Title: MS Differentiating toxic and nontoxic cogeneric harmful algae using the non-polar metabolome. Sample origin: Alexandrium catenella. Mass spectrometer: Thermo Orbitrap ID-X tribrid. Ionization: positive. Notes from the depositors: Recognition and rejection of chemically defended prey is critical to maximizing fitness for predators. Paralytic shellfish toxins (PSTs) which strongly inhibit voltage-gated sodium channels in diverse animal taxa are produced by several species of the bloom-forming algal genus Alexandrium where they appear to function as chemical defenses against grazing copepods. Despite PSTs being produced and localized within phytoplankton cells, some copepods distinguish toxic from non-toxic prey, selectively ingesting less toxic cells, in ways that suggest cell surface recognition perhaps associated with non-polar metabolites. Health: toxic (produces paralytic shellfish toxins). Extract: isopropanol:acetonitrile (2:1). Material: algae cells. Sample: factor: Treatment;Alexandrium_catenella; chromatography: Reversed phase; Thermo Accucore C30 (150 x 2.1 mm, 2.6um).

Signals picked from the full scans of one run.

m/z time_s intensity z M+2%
1034.911 504 8.6e5 1 -
1858.583 504 4.4e5 - -
860.770 504 2.6e6 1 18
894.755 504 2.4e6 1 -
968.864 504 2.3e6 1 29
868.739 504 1.8e6 - -
968.770 504 1.5e6 1 -
983.883 504 1.1e6 1 -
1020.896 504 9.8e5 1 37
1780.542 504 8.9e5 1 80
1114.901 504 8.6e5 1 -
1784.493 504 4.7e5 1 -
1070.910 504 4.6e5 - -
1760.492 505 8.2e5 1 -
1806.557 505 6.8e5 1 -
1734.477 505 4.9e5 1 -
1755.537 506 3.9e6 1 80
1729.522 506 3.1e6 1 69
1703.507 506 1.9e6 1 -
1677.491 506 1.9e6 1 -
1684.462 506 4.4e6 1 69
904.833 506 4.1e6 1 -
889.797 506 1.7e6 1 -
890.818 506 1.4e6 1 -
869.700 506 6.0e5 - -
361.222 506 4.8e5 - -
1810.535 507 9.5e5 - -
1239.048 507 7.4e5 - -
856.860 507 4.8e5 - -
173.449 508 2.3e6 - -
805.727 508 1.0e6 - -
841.783 508 5.6e5 - -
603.535 508 2.3e6 1 -
854.759 508 2.2e6 1 -
935.874 508 1.8e6 - -
855.845 508 6.9e5 - -
865.804 508 6.8e5 - -
577.519 509 3.8e6 1 -
1024.833 509 1.8e6 1 -
829.716 509 1.8e6 - -
862.786 509 1.1e6 - -
829.506 509 6.8e5 - -
816.086 509 6.7e5 - -
878.817 509 3.4e6 1 -
173.448 509 2.9e6 - -
909.858 509 1.4e6 - -
1575.444 509 1.2e6 1 -
1850.888 509 9.3e5 - -
1213.032 509 7.8e5 1 -
1783.882 509 6.5e5 - -
831.743 509 6.4e5 - -
1943.522 510 2.4e6 1 -
863.781 510 1.8e6 1 -
1606.416 510 1.3e6 1 -
1280.958 510 1.0e6 1 -
864.801 511 1.4e6 - -
1942.522 511 1.1e6 - -
852.793 511 1.2e6 - -
908.807 512 2.7e6 1 -
880.833 512 2.4e6 1 -
1140.917 512 1.8e6 - -
801.694 512 1.2e6 1 -
931.852 512 1.1e6 - -
903.820 512 8.8e5 - -
1703.506 512 8.2e5 - -
895.697 512 6.4e5 - -
1731.536 512 2.7e6 1 84
882.791 512 1.4e6 1 -
1729.523 512 9.3e5 - -
846.755 512 4.9e5 - -
576.507 512 4.7e5 - -
998.817 512 4.3e5 - -
886.786 513 1.4e6 1 -
927.811 513 7.2e5 - -
985.899 513 6.5e5 - -
905.755 513 4.8e5 - -
902.816 513 2.9e6 1 -
968.864 513 1.7e6 1 -
1141.920 513 1.7e6 - -
1710.477 513 1.7e6 1 71
1076.864 513 1.3e6 1 29
930.849 513 1.1e6 - -
1757.547 513 9.5e5 1 -
1755.538 513 8.8e5 - -
916.833 513 6.3e5 1 -
1736.492 513 6.1e5 1 74
575.503 513 5.4e5 - -
338.342 513 5.0e5 - -
860.770 514 9.2e5 - -
982.880 514 8.4e5 1 -
894.755 514 8.3e5 1 -
862.786 514 6.7e5 - -
897.774 514 6.6e5 - -
921.713 514 6.0e5 - -
868.739 514 5.3e5 - -
1147.888 514 1.2e6 1 39
903.741 514 1.1e6 1 -
1227.027 514 5.3e5 1 -
1092.917 514 5.2e5 1 -
493.408 515 9.6e5 - -
728.659 515 7.7e5 1 -
794.724 515 6.0e5 - -
1117.920 516 8.8e5 - -
1884.556 516 4.3e5 - -
1182.942 516 1.2e6 1 54
1181.922 516 7.6e5 1 -
1224.990 517 4.4e6 1 44
1239.005 517 3.6e6 1 50
1133.851 517 2.4e6 1 36
952.834 517 6.3e5 - -
464.373 517 5.2e5 - -
1198.974 517 3.2e6 1 41
1212.989 517 2.5e6 1 44
1116.916 517 1.1e6 - -
905.757 517 8.2e5 1 -
1985.648 517 8.2e5 1 107
1026.849 517 6.4e5 1 -
1960.635 517 5.8e5 1 59
862.786 518 3.9e6 - -
976.833 518 3.8e6 1 -
928.833 518 5.4e5 1 -
905.837 518 4.3e5 - -
984.896 518 9.5e5 1 40
910.823 519 3.5e6 1 23
863.790 519 2.6e6 - -
884.807 519 1.8e6 1 16
970.880 519 1.6e6 - -
1006.880 519 7.4e5 1 -
980.901 519 6.0e5 1 -
1119.936 519 5.1e5 - -
968.900 519 5.0e5 1 -
978.848 520 2.8e6 1 -
1807.569 520 1.7e6 1 89
1066.901 520 7.9e5 - -
1781.554 520 3.2e6 1 93
836.771 520 3.0e6 1 19
1755.538 520 1.6e6 1 84
1883.600 520 1.1e6 1 101
1786.509 520 7.1e5 1 91
579.535 520 6.1e5 - -
1761.498 520 5.0e5 1 -
1812.525 520 4.9e5 1 88
1857.585 521 4.1e6 1 95
1862.540 521 9.2e5 1 81
1758.551 521 6.9e5 - -
971.746 521 5.6e5 - -
992.864 521 5.5e5 1 -
1836.525 522 1.6e6 1 73
980.864 522 1.5e6 1 -
1144.948 522 1.3e6 1 48
974.817 522 1.3e6 1 -
945.731 522 9.2e5 1 -
966.848 522 9.1e5 1 -
1067.904 522 8.1e5 - -
997.745 522 6.1e5 1 -
965.828 522 5.0e5 - -
953.837 522 2.4e6 1 22
173.449 522 9.6e5 - -
1118.932 522 5.8e5 - -
810.755 522 4.4e5 - -
1031.873 523 7.7e5 - -
1935.632 523 6.6e5 1 100
1909.616 523 2.0e6 1 94
754.729 523 7.6e5 1 -
436.342 523 4.8e5 - -
1034.853 524 5.0e5 1 -
1914.572 524 4.9e5 1 91
1033.819 524 9.8e5 1 38
1098.942 524 9.8e5 1 45
1058.911 524 8.7e5 1 -
1112.958 524 7.3e5 1 32
1992.619 524 4.7e5 1 -
1076.794 524 4.6e5 - -
1987.663 525 1.7e6 1 104
856.775 525 5.1e5 1 -
1046.911 525 4.3e6 1 27
1961.648 525 8.7e5 1 106
981.788 526 4.0e6 1 30
1023.777 526 7.8e5 1 -
1089.952 526 6.9e5 - -
458.420 526 6.9e5 - -
1173.903 526 4.7e5 - -
1196.974 526 4.4e5 - -
1060.927 527 3.0e6 1 38
1026.848 527 1.0e6 1 -
1120.948 527 1.0e6 1 36
1068.917 527 8.3e5 1 -
492.405 527 2.6e6 1 6
1168.948 527 2.3e6 1 -
1411.203 527 1.2e6 1 63
413.266 527 8.3e5 1 -
1094.932 527 7.7e5 - -
369.352 527 7.6e5 1 -
1197.982 527 6.1e5 1 -
1174.907 527 5.7e5 1 -
1194.963 528 1.2e6 1 -
952.833 528 2.6e6 - -
1000.833 528 1.0e6 1 -
1171.966 528 8.1e5 1 -
926.817 529 4.6e6 1 22
